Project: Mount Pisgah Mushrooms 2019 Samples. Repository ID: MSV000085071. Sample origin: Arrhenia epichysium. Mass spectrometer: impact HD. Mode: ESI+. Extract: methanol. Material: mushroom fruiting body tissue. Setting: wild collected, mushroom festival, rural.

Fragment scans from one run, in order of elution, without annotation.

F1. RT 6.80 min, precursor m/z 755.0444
117.0637  881, 120.9387  177, 163.9860  644, 175.1115  899, 184.0519  487, 186.1026  420, 233.1583  642, 291.2026  168, 573.4874  249, 595.4724  272, 596.4749  147, 599.5018  1000, 600.5064  314, 615.4976  199, 617.4529  729, 618.4589  259, 715.4332  445, 752.6341  167

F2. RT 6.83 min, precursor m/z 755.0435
117.0632  1000, 120.9377  148, 157.0809  158, 163.9857  732, 175.1117  725, 184.0529  347, 186.1025  374, 215.1261  219, 233.1580  450, 291.2031  245, 487.3216  155, 573.4879  150, 595.4708  272, 599.5024  644, 600.5056  188, 617.4529  552, 618.4565  240, 715.4346  304

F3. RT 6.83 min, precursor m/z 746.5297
80.9987  93, 115.0462  116, 117.0635  1000, 118.0681  114, 157.0799  111, 175.1110  773, 186.1028  418, 215.1256  138, 233.1573  395, 255.1393  105, 291.2025  195, 313.1914  114, 429.2754  104, 561.4843  130, 602.5206  105, 603.5327  375, 604.5374  212, 743.4579  138

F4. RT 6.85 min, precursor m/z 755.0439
80.9987  146, 117.0633  1000, 157.0820  140, 163.9863  300, 175.1115  840, 184.0522  378, 186.1030  413, 215.1274  239, 233.1580  544, 291.2023  243, 389.2449  188, 573.4875  143, 595.4767  128, 599.5035  696, 600.5044  181, 617.4506  190, 715.4340  174, 752.6489  188

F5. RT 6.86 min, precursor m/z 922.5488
163.9857  51, 205.9996  112, 228.0678  42, 290.0268  357, 291.0308  31, 308.0388  139, 326.0500  1000, 327.0541  74, 597.4879  79, 619.4700  109, 620.4718  49, 717.4514  114, 718.4568  42, 760.4954  41, 886.5278  65, 887.5349  37, 904.5331  31, 922.5465  384

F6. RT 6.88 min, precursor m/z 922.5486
163.9861  62, 205.9995  167, 228.0677  48, 290.0265  367, 291.0303  38, 308.0381  149, 326.0502  1000, 327.0526  97, 597.4847  94, 619.4688  127, 620.4707  48, 717.4478  133, 718.4482  66, 760.4896  64, 761.4905  31, 886.5315  74, 904.5350  45, 922.5466  367

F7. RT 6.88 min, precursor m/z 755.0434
117.0632  368, 120.9386  122, 157.0790  222, 163.9860  262, 175.1116  322, 184.0528  646, 186.1038  248, 233.1586  268, 565.3849  127, 573.4900  121, 599.5037  1000, 600.5035  312, 615.4982  129, 617.4588  206, 635.4668  183, 636.4672  173, 715.4347  181, 752.6447  128

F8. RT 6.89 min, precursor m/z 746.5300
117.0637  505, 175.1108  472, 186.1017  173, 233.1582  270, 291.2066  154, 321.2287  207, 389.2425  144, 561.4880  217, 597.4873  194, 602.5331  273, 603.5334  1000, 604.5349  470, 605.5456  171, 635.4623  236, 742.9967  171, 743.4520  258, 743.4956  258, 744.5208  160

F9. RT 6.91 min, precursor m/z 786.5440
117.0640  53, 157.0787  9, 175.1114  45, 184.0520  160, 185.0539  10, 186.1018  21, 215.1252  14, 233.1586  22, 244.1481  7, 291.2054  8, 389.2430  7, 598.4879  7, 599.4968  21, 600.5048  11, 603.5353  21, 784.0625  8, 784.5768  17, 786.5423  1000

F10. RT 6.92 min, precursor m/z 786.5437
80.9989  8, 117.0636  57, 157.0807  9, 175.1109  50, 176.1146  7, 184.0529  144, 185.0560  13, 186.1036  21, 215.1270  11, 233.1574  24, 291.2051  16, 371.2345  9, 599.4989  15, 603.5316  21, 604.5351  7, 605.5585  8, 784.5828  14, 786.5432  1000

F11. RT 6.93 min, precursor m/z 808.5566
117.0632  78, 157.0794  16, 175.1114  96, 184.0521  30, 186.1030  30, 207.9780  19, 215.1271  26, 233.1578  47, 244.1487  16, 291.2029  21, 292.2052  9, 313.1852  18, 331.1940  10, 389.2438  13, 487.3209  14, 806.5388  10, 806.5826  17, 808.5568  1000

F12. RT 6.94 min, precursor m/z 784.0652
117.0636  702, 157.0785  94, 175.1116  884, 184.0524  1000, 186.1033  313, 207.9786  102, 215.1259  243, 233.1588  526, 244.1484  152, 255.1416  100, 273.1722  123, 291.2027  167, 487.3183  97, 595.4697  263, 596.4745  296, 599.5032  195, 780.5419  117, 784.0739  130
